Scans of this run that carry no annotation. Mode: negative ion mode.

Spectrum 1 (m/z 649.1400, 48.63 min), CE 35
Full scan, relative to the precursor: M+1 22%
466.7214	2
606.2914	100
632.1749	5

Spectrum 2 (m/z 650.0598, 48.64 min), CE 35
356.2891	4
487.5538	2
505.2923	3
525.4100	6
587.4516	6
588.0571	2
605.1838	100
606.3328	4
619.7524	2
631.1357	8

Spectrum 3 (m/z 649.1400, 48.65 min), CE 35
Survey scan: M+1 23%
200.9064	10
288.1865	6
315.2695	17
342.1169	18
439.3261	5
469.1998	7
470.1580	11
487.5518	10
505.5555	7
508.2527	6
518.4005	5
530.2508	16
531.4493	7
572.5176	14
589.5312	7
592.9507	11
600.3362	8
604.9904	42
606.0662	100
612.8641	8
631.4083	45
632.4059	8

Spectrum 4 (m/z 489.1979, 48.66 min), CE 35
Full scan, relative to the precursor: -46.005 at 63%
192.9742	9
227.1532	2
239.0395	3
255.2740	6
257.1035	4
283.2370	3
284.1716	46
285.0865	100
297.3126	3
327.3702	5
337.3802	2
338.2158	3
355.2972	6
427.4492	4
447.0734	10
449.0298	3
453.3905	3
455.3060	3
471.4952	4

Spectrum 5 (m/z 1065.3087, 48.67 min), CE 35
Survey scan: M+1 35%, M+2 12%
299.0991	52
723.8265	100

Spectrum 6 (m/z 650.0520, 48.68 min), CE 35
267.2701	3
269.0044	13
315.2599	27
335.3698	14
403.0359	5
409.1879	21
425.2267	5
472.4850	19
473.3611	6
487.2338	14
489.0035	10
505.0317	8
508.2186	14
520.4807	5
526.1622	7
527.0911	18
559.2838	9
564.4075	5
572.3792	6
575.4209	5
589.2586	32
605.4052	33
606.1418	9
631.5968	100
632.4742	19

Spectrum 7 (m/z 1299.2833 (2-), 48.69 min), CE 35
605.1483	100
623.7328	14

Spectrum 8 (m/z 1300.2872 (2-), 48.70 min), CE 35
605.1846	100
606.3370	7
648.3351	5
1210.4030	4
1254.5956	3

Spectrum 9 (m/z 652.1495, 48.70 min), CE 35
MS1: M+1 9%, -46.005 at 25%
300.0667	9
315.2076	25
316.2299	30
327.3786	9
339.8434	13
357.1923	25
358.1228	12
384.2804	10
387.1610	21
394.0992	9
425.1105	8
429.0970	8
433.0795	11
474.4961	11
475.3996	13
489.1149	16
490.4456	15
503.2916	10
519.1629	11
529.0624	13
531.3015	71
537.2357	23
545.1833	11
547.3351	25
579.3656	12
580.3373	8
584.5834	13
588.3920	9
607.2673	12
608.3348	28
609.3372	34
615.0962	38
619.3596	18
621.3463	20
633.1345	100
634.1226	18

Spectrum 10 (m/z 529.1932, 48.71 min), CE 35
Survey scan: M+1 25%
191.1702	30
224.8906	51
397.2806	100
408.8845	48
493.4396	83
511.3591	68

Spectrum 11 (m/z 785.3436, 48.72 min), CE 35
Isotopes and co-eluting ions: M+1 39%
252.9590	13
493.6173	14
533.4670	34
741.4149	100

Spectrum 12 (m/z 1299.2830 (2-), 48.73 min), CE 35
431.2147	9
605.3149	100
1281.0773	11

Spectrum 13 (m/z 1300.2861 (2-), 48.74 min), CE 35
605.1985	100
606.1948	15
1210.8081	5
1211.6926	2
1254.7893	3

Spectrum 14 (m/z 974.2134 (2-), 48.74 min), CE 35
913.4544	100
955.1902	98
956.9990	60

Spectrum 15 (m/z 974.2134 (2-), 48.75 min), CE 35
349.2102	23
513.1903	46
617.2856	36
625.3028	68
691.2294	21
726.6266	33
791.2432	49
798.4536	62
933.2695	100

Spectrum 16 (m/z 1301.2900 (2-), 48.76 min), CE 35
474.3515	6
584.2323	2
605.2003	86
606.2743	100
607.2234	7
648.8782	4
649.7789	19
1109.5587	3
1177.6377	2
1211.8693	4
1257.1208	5

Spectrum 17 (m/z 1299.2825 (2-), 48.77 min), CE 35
448.9737	6
605.1561	100
649.0024	7

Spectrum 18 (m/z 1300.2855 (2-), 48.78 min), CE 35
563.2122	2
605.1869	100
648.9704	4
1210.6393	6
1254.7279	6

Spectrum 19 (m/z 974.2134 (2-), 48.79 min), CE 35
661.3194	43
956.5156	100

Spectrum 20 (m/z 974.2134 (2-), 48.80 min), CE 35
587.4888	60
607.5823	51
625.0076	38
667.1522	100
931.6322	95

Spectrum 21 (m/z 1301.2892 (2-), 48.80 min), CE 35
563.3035	3
605.1946	100
606.1476	88
648.7533	5
649.8458	5
1211.0735	3
1211.7106	8
1255.6360	7

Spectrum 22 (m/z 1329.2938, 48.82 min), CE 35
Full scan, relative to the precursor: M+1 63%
605.4000	91
606.1180	100
633.5453	42
635.2712	88
678.6047	22
794.7156	22
910.5396	30
1104.5791	54
1116.7207	70
1215.8162	17
1242.9048	46
1243.5286	11
1285.0643	53
1310.8804	20

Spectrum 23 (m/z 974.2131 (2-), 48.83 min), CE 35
417.0460	11
595.0079	15
607.2582	53
622.1274	32
625.5010	100
680.1410	16
753.2297	26
956.4665	15

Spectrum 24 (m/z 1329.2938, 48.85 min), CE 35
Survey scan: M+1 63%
503.0902	3
563.3312	4
593.1486	3
605.2557	75
635.1519	100
647.4352	4
648.7974	5
678.9093	14
1240.7126	9
1284.2410	5
1284.8854	2

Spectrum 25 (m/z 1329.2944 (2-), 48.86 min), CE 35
605.2985	24
976.2876	100
1092.8801	26
1115.3342	78

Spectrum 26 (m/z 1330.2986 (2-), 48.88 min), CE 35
593.1835	8
605.1090	54
635.2432	100
678.7319	8
679.3922	9
1240.7600	7
1284.2599	2
1284.9855	3

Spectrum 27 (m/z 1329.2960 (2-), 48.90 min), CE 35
605.2136	100
692.0046	24
738.6642	23
946.7664	39
1128.6698	16
1189.5752	98
1203.5330	20
1279.9709	41

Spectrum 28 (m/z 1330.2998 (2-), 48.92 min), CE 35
605.4112	100
635.1855	86
844.5254	29
911.4238	32
1117.4673	11
1242.6184	39
1251.4578	23
1281.7347	15

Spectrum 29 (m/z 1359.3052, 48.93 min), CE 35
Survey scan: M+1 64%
1314.1592	100

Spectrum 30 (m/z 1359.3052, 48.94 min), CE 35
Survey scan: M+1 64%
678.1471	100

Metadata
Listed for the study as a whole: Petroselinum crispum, blank sample
Mass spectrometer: LTQ-FT (Thermo Fisher Scientific)
Run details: organism: Petroselinum crispum; treatment: greenhouse grown; tissue: shoot; cultivar: Paramount
Study: LC-MS analysis of parsley
Repository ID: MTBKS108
